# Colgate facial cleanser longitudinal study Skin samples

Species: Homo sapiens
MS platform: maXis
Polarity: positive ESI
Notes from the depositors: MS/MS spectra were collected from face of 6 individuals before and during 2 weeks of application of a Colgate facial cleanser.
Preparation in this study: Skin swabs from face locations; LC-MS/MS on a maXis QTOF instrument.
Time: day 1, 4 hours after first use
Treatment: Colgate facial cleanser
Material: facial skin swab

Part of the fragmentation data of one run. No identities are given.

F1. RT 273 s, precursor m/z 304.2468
87.047 17
147.079 9
203.109 9
213.158 9
229.123 10
238.992 6
247.086 11
255.082 7
259.150 11
261.071 8
299.032 3
301.194 13
304.249 100

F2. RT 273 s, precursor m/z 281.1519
81.068 11
107.051 15
130.074 11
133.062 10
135.075 10
155.140 12
211.073 37
213.095 15
225.099 9
239.181 10
241.111 9
247.234 13
279.159 9
281.148 100

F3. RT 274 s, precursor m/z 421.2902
176.971 16
186.963 16
199.095 12
199.177 16
219.080 13
251.146 12
273.172 15
293.134 13
321.126 14
404.284 18
410.228 13
419.264 18
419.317 12
421.292 100

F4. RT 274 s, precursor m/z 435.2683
111.114 6
133.085 8
191.060 9
209.083 7
229.136 6
243.118 6
274.153 8
275.163 7
319.188 12
333.190 7
377.213 9
433.217 11
433.262 18
435.272 100

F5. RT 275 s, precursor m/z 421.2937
143.105 66
167.067 88
171.031 55
233.120 64
240.228 97
254.212 81
265.135 51
282.215 50
359.219 57
393.157 59
403.277 57
404.178 78
419.243 83
419.283 100

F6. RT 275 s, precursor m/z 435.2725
119.082 12
133.086 13
165.097 14
192.098 15
199.076 12
235.100 13
319.188 37
372.156 13
377.248 13
381.276 13
401.274 13
405.134 13
433.220 17
435.269 100

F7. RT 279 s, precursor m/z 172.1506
86.058 16
114.090 33
126.089 21
128.106 100
140.105 54
142.120 56
154.122 39
156.137 53
168.133 20
170.154 95

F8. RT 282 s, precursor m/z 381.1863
105.067 11
121.096 7
163.140 7
195.098 8
196.132 8
288.164 9
291.237 7
321.163 32
322.170 7
325.253 8
339.151 9
340.201 7
365.258 7
381.186 100

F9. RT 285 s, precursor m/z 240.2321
135.118 11
240.234 100

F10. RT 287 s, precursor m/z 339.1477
86.101 9
171.112 8
180.976 33
188.116 12
198.988 100
199.037 9
199.994 16
200.987 11
212.098 16
295.133 12
325.284 8
337.101 19
337.139 16
337.206 9

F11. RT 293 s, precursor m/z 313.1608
85.094 3
121.100 7
126.136 6
149.058 15
179.139 4
197.077 3
203.090 5
231.116 3
261.181 4
276.205 6
280.230 3
283.039 4
293.207 7
313.161 100

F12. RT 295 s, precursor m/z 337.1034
111.120 15
137.057 8
137.095 7
142.938 7
145.093 8
171.137 100
273.181 9
283.199 7
293.216 10
317.282 8
335.216 8
335.234 10
335.303 10
337.100 69

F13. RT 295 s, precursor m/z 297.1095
109.101 15
127.108 21
142.947 16
177.127 16
181.092 14
221.236 15
237.111 14
240.235 24
256.263 14
257.248 37
277.217 15
278.247 17
279.228 29
297.110 100

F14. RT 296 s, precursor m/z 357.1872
159.077 1
175.147 2
179.099 1
191.089 1
195.169 2
203.140 2
207.132 2
223.073 1
254.246 12
295.153 1
299.259 2
300.182 2
341.248 2
357.189 100

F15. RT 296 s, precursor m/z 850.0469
248.925 4
357.176 5
543.969 4
675.975 14
808.002 100
809.008 12
809.990 4
850.047 36

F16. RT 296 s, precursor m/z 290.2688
151.151 20
161.098 20
185.961 23
195.136 17
196.208 16
197.130 10
228.221 11
242.242 34
243.044 5
243.247 17
288.192 12
290.265 100

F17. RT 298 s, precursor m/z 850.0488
202.977 6
248.915 5
297.940 5
431.949 7
543.968 5
560.323 5
563.967 8
583.968 6
635.953 5
675.975 12
676.988 5
808.006 100
808.990 19
850.051 35

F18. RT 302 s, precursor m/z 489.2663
109.099 3
160.117 2
173.121 2
177.114 2
267.173 3
289.180 2
303.157 2
313.197 2
313.220 2
363.165 3
431.259 10
471.263 2
487.248 2
489.264 100

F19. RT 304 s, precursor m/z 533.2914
141.164 4
171.099 4
181.012 4
211.103 4
223.094 3
263.229 4
295.127 4
345.252 4
391.087 4
391.217 4
455.309 4
471.220 4
475.284 12
533.294 100

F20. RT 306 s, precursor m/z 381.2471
89.061 6
133.084 11
171.136 100
172.138 17
217.163 4
221.140 4
345.255 4
379.243 5

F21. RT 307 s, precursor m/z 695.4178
99.043 23
161.100 27
172.945 30
207.064 27
208.131 27
259.184 31
279.157 23
291.199 23
304.286 39
358.215 25
439.096 29
617.381 23
679.391 27
695.426 100

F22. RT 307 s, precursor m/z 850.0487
133.088 5
171.136 22
172.142 6
299.928 7
311.125 5
320.912 5
359.948 5
431.950 8
583.972 5
655.974 7
675.980 22
807.997 100
808.996 16
850.050 47

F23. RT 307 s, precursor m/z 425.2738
89.059 18
133.084 17
171.138 100
172.140 7
177.113 7

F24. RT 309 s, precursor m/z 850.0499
234.962 4
451.948 4
452.969 5
543.957 5
563.979 5
675.983 18
808.000 100
809.006 16
850.044 27

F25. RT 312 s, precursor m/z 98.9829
98.069 13
98.984 100

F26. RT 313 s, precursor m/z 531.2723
99.049 9
118.084 46
119.085 100
121.092 10
133.061 19
187.135 9
225.009 16
263.128 26
274.208 10
297.155 12
307.118 17
411.235 20
415.213 9
531.271 37

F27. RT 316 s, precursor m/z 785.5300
268.263 100
269.266 17
371.326 96
372.329 26
437.189 14

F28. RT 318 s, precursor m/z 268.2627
81.068 7
85.092 9
98.981 47
135.113 6
162.094 7
185.092 8
205.196 14
209.117 6
231.135 7
233.224 6
237.153 6
238.256 8
251.171 8
268.260 100

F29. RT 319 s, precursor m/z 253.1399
85.098 18
101.057 8
105.069 11
167.143 8
177.173 12
192.178 11
207.088 8
235.171 10
235.209 11
253.138 100

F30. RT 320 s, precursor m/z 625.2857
245.934 7
445.314 86
446.320 19
500.329 6
527.317 95
528.323 33
529.332 9
540.006 7
540.998 7
545.326 25
546.216 6
622.031 52
623.037 23
625.285 100

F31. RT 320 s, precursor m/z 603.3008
133.084 61
143.033 61
195.123 35
206.995 37
225.005 86
229.221 72
239.139 36
273.242 56
313.060 62
357.086 35
379.303 48
423.333 64
463.139 100
603.303 65

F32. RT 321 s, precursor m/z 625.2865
239.945 7
244.225 11
445.309 78
446.321 12
447.317 9
527.319 100
528.327 22
529.324 8
545.325 27
546.338 8
558.008 8
622.026 93
623.035 19
625.286 97

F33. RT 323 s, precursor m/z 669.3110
89.061 4
133.082 5
243.118 6
275.164 4
307.166 5
489.341 68
490.343 17
491.347 5
571.344 84
572.350 21
573.350 4
589.370 10
590.359 6
669.314 100

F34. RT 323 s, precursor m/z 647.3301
143.032 16
145.050 32
225.006 100
229.206 18
230.215 23
273.240 34
313.061 23
357.085 49
401.112 22
467.352 41
468.358 19
507.176 21
645.409 17
647.338 36

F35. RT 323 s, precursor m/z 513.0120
109.070 6
144.107 6
206.983 100
282.989 40
284.985 10
359.005 25
360.989 11
435.011 19
437.019 14
438.004 12
438.031 9
457.311 6
511.009 14
513.011 18

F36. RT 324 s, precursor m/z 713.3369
89.061 5
223.129 4
323.254 4
515.352 6
533.364 49
534.363 7
535.374 6
536.361 6
587.369 7
615.368 57
616.374 14
633.378 20
635.403 4
713.338 100

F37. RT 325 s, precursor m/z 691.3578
145.049 29
206.997 45
225.004 59
229.215 36
273.242 38
337.109 36
357.079 38
375.204 24
397.157 36
511.382 26
543.360 39
551.191 38
647.288 33
691.354 100

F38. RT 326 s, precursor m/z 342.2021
89.057 8
99.115 4
105.033 5
107.069 100
149.060 6
163.074 15
187.028 23
205.039 6
240.230 12
261.242 33

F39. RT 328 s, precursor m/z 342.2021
89.061 10
105.035 7
107.070 100
108.073 13
149.061 4
163.073 7
187.026 22
240.228 9
261.241 25
262.244 10

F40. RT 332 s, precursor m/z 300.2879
101.107 6
104.069 8
127.108 8
132.089 9
161.126 11
173.145 8
191.113 9
200.124 8
239.232 6
263.194 7
271.232 7
282.243 7
282.275 28
300.292 100

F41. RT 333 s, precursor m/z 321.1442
167.135 32
179.100 28
209.091 36
209.152 41
219.064 24
240.141 41
275.202 30
280.215 21
319.223 100

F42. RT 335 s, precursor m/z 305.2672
89.059 59
90.068 19
98.982 11
133.085 38
151.099 100
199.161 9
204.170 11
265.213 9
273.185 39
289.143 11
289.177 15
305.271 95

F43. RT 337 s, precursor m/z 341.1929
92.054 3
125.100 4
163.079 7
183.097 5
189.160 4
212.104 6
220.211 3
240.228 15
279.184 3
295.215 3
317.180 3
339.110 5
339.255 9
341.193 100

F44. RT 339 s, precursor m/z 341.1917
109.062 9
163.071 14
175.105 3
183.166 6
187.054 6
189.124 3
199.148 6
200.202 4
240.228 8
251.138 4
265.214 5
298.285 4
338.336 3
341.192 100

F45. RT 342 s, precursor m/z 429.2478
89.059 3
133.085 9
177.113 11
195.122 5
199.170 8
275.107 6
320.931 3
349.294 67
350.302 12
371.239 3
372.247 4
429.244 100

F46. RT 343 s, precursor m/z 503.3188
85.099 8
133.088 10
177.117 7
193.156 7
199.172 11
213.080 11
227.201 15
231.181 8
317.171 7
323.176 8
331.189 7
437.229 7
501.336 8
503.320 100

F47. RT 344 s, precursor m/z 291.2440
109.096 11
111.118 12
124.111 16
151.095 21
213.126 15
218.146 11
223.178 11
228.979 14
231.201 19
243.213 15
248.240 19
255.160 11
255.228 11
291.240 100

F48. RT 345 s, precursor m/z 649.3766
89.055 8
95.047 8
127.078 10
133.086 9
227.200 12
273.189 6
313.168 7
337.104 11
423.255 7
437.165 6
529.372 8
591.370 7
647.421 10
649.377 100

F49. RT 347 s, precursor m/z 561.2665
133.081 1
177.115 2
239.090 1
243.226 1
265.099 2
327.201 2
393.266 2
441.318 6
442.332 3
481.308 1
481.373 16
482.317 1
482.367 4
561.267 100

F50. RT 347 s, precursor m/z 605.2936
89.059 2
133.077 2
177.111 2
239.086 2
243.235 1
337.100 1
485.348 10
486.342 2
525.332 2
525.403 6
526.397 2
527.410 2
603.375 3
605.292 100

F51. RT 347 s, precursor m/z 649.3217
133.086 2
221.143 2
239.085 3
243.228 2
297.244 3
309.221 1
437.350 2
529.367 11
530.376 5
548.395 1
549.385 2
569.425 7
646.395 2
649.319 100

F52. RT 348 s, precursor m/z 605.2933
133.086 3
177.110 3
305.207 1
319.202 2
371.229 3
485.352 8
486.341 3
501.343 2
525.349 1
525.395 20
526.402 8
527.405 2
603.317 1
605.291 100

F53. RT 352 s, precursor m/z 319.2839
89.058 18
99.112 16
133.083 56
151.097 67
191.024 21
203.186 12
253.217 12
264.268 11
283.152 13
283.244 12
301.209 12
301.246 11
317.212 13
319.287 100

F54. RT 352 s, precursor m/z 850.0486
299.929 6
523.955 7
563.955 5
675.981 12
767.517 11
768.508 7
808.000 100
809.013 15
850.046 36

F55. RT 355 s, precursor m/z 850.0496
319.933 5
451.945 5
471.961 5
563.977 5
655.971 5
675.985 13
767.511 8
807.998 100
809.006 18
850.048 45

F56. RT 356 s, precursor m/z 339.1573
103.035 17
103.050 9
121.102 16
142.936 19
193.160 15
230.214 14
262.154 18
263.076 12
279.238 8
291.197 12
303.280 13
321.276 9
337.096 12
339.153 100

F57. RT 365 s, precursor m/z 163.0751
105.032 20
106.033 5
163.073 100

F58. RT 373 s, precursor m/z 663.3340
213.040 3
243.236 3
248.206 3
353.171 4
363.245 3
365.139 18
366.135 10
451.369 3
543.382 9
544.400 4
561.394 3
583.450 6
661.406 4
663.335 100

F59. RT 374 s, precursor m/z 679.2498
133.087 11
189.120 8
318.152 9
337.101 31
338.111 13
349.174 10
365.138 100
366.131 24
600.459 18
659.393 8
676.343 8
677.397 21
677.438 9
677.486 8

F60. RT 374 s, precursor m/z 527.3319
87.042 32
89.059 61
113.134 14
133.083 64
177.117 18
221.139 15
227.200 72
265.167 16
300.257 13
306.261 14
371.226 13
410.326 14
439.251 13
527.329 100

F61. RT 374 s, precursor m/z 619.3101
131.077 5
177.108 7
188.105 6
227.201 10
232.917 5
270.919 5
301.282 6
309.960 5
323.149 5
337.107 7
343.145 8
539.412 27
540.420 6
619.309 100

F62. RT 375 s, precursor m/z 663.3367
121.063 4
166.135 4
220.129 4
267.169 4
282.248 5
312.195 4
338.101 5
350.254 5
363.262 5
498.309 4
543.389 11
544.392 5
583.435 6
663.333 100

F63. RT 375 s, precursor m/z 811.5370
133.096 3
227.199 3
239.190 4
291.237 3
311.259 3
484.357 3
525.336 3
751.500 3
789.436 3
793.465 3
808.590 4
809.456 5
809.509 6
811.539 100

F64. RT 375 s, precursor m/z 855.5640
133.086 4
155.103 3
167.103 3
177.114 4
193.057 3
204.091 3
213.130 3
397.230 3
463.267 3
589.287 3
835.450 3
853.515 30
853.607 7
855.563 100

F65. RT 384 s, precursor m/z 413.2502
84.082 11
141.093 5
151.095 11
182.997 6
186.120 5
199.002 6
231.092 5
309.279 6
333.255 7
333.304 15
344.259 5
353.169 5
395.326 9
413.253 100

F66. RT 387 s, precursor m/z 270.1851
100.073 19
109.099 14
123.040 16
137.135 13
149.063 14
177.165 21
209.108 13
212.141 17
214.156 100
223.202 13
233.163 16
236.210 17
253.183 19
270.184 98

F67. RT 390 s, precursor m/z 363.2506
136.068 5
186.089 6
207.095 5
281.240 4
282.243 4
283.260 3
285.234 5
298.130 4
343.280 7
361.230 3
363.248 100

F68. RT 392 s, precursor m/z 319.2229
141.090 6
211.210 9
249.179 8
275.197 6
285.246 2
286.249 7
299.251 7
303.248 9
304.191 8
317.168 6
319.221 100

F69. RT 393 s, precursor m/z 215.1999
97.103 4
101.058 8
103.076 9
117.091 15
177.163 8
179.177 9
194.048 9
195.175 7
197.190 9
213.179 11
215.198 100

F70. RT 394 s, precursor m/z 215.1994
83.052 71
89.059 91
97.101 82
117.084 76
129.108 91
139.109 84
165.138 84
177.167 100
179.178 68
213.175 97

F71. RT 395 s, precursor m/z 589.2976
182.085 4
277.219 4
283.109 4
283.260 9
295.144 4
301.181 4
319.182 4
328.206 5
470.365 4
476.309 4
486.347 6
509.399 8
587.382 6
589.299 100

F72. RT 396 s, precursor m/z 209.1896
83.086 11
96.089 8
101.062 12
111.118 21
121.099 12
149.133 6
151.153 13
163.070 9
165.129 13
179.070 7
191.132 9
191.176 21
209.187 100

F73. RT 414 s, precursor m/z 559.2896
139.076 1
142.941 2
151.114 2
241.104 1
265.100 1
271.181 1
283.171 2
439.338 6
440.336 2
467.301 2
479.337 3
479.389 7
480.405 2
559.287 100

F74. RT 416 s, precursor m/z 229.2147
83.048 8
99.116 11
103.076 11
109.061 10
121.101 11
124.085 4
145.017 13
146.123 12
173.153 16
188.104 16
202.086 5
210.197 15
229.213 100

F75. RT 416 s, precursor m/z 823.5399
145.123 2
184.073 2
195.108 2
256.239 3
286.125 2
337.100 7
351.260 2
485.310 2
509.272 2
515.253 2
559.286 3
595.323 3
821.542 6
823.538 100

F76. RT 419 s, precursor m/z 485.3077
263.046 3
275.107 11
276.109 1
283.169 1
319.105 3
320.107 1
367.191 1
371.273 1
375.171 5
376.178 1
427.298 1
431.232 7
483.340 1
485.307 100

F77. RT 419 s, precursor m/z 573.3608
177.117 2
283.266 2
305.154 1
315.294 1
363.162 7
435.370 2
496.426 3
515.356 7
553.429 2
554.427 2
570.457 8
571.379 2
571.464 4
573.360 100

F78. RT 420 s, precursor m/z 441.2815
139.109 1
143.071 1
231.082 1
239.138 1
240.148 1
293.301 1
361.267 1
383.266 1
422.336 1
422.373 1
423.322 1
439.200 1
439.291 1
441.281 100

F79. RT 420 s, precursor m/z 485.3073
178.116 1
263.043 3
275.108 10
276.110 1
319.107 4
375.171 13
376.171 1
427.297 2
431.232 5
432.236 2
466.381 2
482.402 1
483.401 1
485.306 100

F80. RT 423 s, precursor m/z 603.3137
133.081 2
221.135 1
254.146 1
284.170 1
291.178 1
309.133 2
329.304 2
483.361 5
484.372 3
523.418 8
524.423 2
601.363 2
601.414 1
603.314 100

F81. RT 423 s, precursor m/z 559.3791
95.044 2
113.131 2
188.110 2
219.129 2
221.147 2
283.172 5
329.247 2
331.168 3
479.392 23
480.395 5
481.401 2
525.385 3
556.424 2
559.382 100

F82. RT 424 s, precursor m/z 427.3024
167.070 3
187.090 3
223.093 3
259.170 3
267.277 3
268.275 3
297.235 4
297.282 2
308.265 2
311.290 3
324.335 3
407.308 4
425.397 3
427.300 100

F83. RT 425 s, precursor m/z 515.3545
135.079 6
137.124 9
143.107 10
223.089 7
233.185 9
257.094 6
351.286 9
373.230 7
397.264 9
436.339 8
456.317 7
479.387 7
513.353 27
515.354 100

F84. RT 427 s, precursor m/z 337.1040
95.086 7
97.067 7
149.136 4
257.218 6
263.242 7
270.235 5
317.206 2
317.258 3
335.182 4
335.219 5
335.255 17
335.389 3
337.103 100

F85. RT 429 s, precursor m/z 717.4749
131.075 1
186.120 1
281.248 1
293.206 1
373.236 1
377.264 3
463.262 2
486.259 1
634.467 2
713.520 1
715.379 1
715.444 2
715.469 2
717.475 100

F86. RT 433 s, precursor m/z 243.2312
89.056 6
101.055 5
103.073 7
111.082 3
117.092 5
124.122 4
149.132 5
163.143 3
182.119 4
187.163 4
188.168 4
226.181 5
243.229 100

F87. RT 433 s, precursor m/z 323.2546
97.099 5
119.088 3
147.114 4
151.107 3
175.143 4
219.177 5
223.096 4
237.105 4
243.237 4
251.229 4
277.210 9
321.160 3
321.238 22
323.253 100

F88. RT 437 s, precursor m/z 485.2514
165.126 2
195.114 6
196.129 3
206.079 4
211.090 3
221.186 3
229.083 3
234.195 3
381.292 4
405.358 4
467.343 3
483.371 7
483.411 2
485.250 100

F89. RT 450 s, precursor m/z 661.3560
177.112 1
214.080 1
239.087 1
243.119 1
265.101 1
483.407 1
541.406 8
542.416 2
557.422 1
581.394 2
581.465 3
601.395 1
659.399 7
661.354 100

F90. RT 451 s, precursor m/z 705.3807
133.089 1
240.090 1
287.142 1
289.086 1
361.268 1
405.289 1
585.428 8
586.433 4
625.417 1
625.479 1
626.488 1
627.501 1
703.420 8
705.381 100

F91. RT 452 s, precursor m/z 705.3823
117.089 2
133.084 3
177.109 2
221.137 1
309.125 2
313.309 1
585.438 6
586.424 3
587.429 1
625.413 2
625.496 7
626.476 2
703.429 4
705.381 100
